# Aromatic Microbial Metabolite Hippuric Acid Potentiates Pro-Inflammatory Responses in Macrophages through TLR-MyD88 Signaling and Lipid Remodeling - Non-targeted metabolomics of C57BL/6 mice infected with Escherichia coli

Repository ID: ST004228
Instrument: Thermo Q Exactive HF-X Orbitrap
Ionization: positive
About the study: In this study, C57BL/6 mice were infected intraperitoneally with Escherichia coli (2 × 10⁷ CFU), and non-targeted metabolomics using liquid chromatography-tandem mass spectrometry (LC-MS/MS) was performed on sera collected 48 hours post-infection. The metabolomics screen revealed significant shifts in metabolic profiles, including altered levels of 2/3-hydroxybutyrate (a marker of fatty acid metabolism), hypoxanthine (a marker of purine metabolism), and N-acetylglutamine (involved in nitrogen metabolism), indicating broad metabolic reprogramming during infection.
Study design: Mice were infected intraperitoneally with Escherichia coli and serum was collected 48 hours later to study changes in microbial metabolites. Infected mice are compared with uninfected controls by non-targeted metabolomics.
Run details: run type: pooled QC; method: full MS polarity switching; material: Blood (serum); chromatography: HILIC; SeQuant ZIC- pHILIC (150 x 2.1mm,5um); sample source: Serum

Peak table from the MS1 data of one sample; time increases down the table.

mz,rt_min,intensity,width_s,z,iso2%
100.1124,12.40,3.6e5,34,-,-
212.0908,12.48,6.4e5,11,-,-
218.1110,12.48,3.6e5,398,-,-
193.9934,12.48,2.8e5,60,-,-
156.0772,12.50,4.0e6,11,-,-
217.1076,12.54,2.9e6,166,-,-
172.1336,12.54,2.5e6,10,-,-
61.0400,12.55,1.7e6,8,-,-
191.1395,12.55,1.5e6,6,-,-
202.5917,12.55,1.5e6,8,2,-
172.0972,12.55,3.3e5,122,-,-
194.0851,12.57,6.4e6,15,-,-
132.1023,12.57,4.0e5,24,-,-
195.1232,12.59,1.4e6,32,-,-
155.0707,12.59,2.8e5,397,-,-
191.1395,12.63,2.1e6,5,1,-
212.0897,12.63,5.8e5,26,-,-
122.0815,12.65,6.7e6,50,-,-
202.5917,12.65,1.5e6,14,2,-
404.1758,12.65,1.4e6,19,1,-
550.8822,12.65,7.6e5,139,-,-
194.0785,12.65,6.7e5,20,2,-
172.1336,12.72,2.4e6,9,-,-
61.0400,12.72,1.8e6,8,-,-
194.0851,12.74,6.3e6,8,-,-
171.1132,12.74,4.6e6,36,-,-
124.0873,12.74,1.6e6,50,-,-
171.0962,12.74,1.0e6,58,-,-
86.0967,12.74,5.8e5,21,-,-
116.0710,12.76,6.4e6,6,-,-
115.0869,12.80,1.9e6,7,-,-
391.2849,12.80,4.6e5,185,-,-
172.1336,12.82,2.5e6,7,-,-
165.0885,12.82,2.0e6,12,-,-
114.0917,12.84,6.2e6,94,-,-
72.0810,12.84,1.7e6,19,-,-
195.1232,12.84,1.3e6,6,-,-
59.0607,12.86,5.6e6,8,-,-
70.0654,12.86,4.5e5,12,-,-
165.0885,12.87,2.1e6,5,-,-
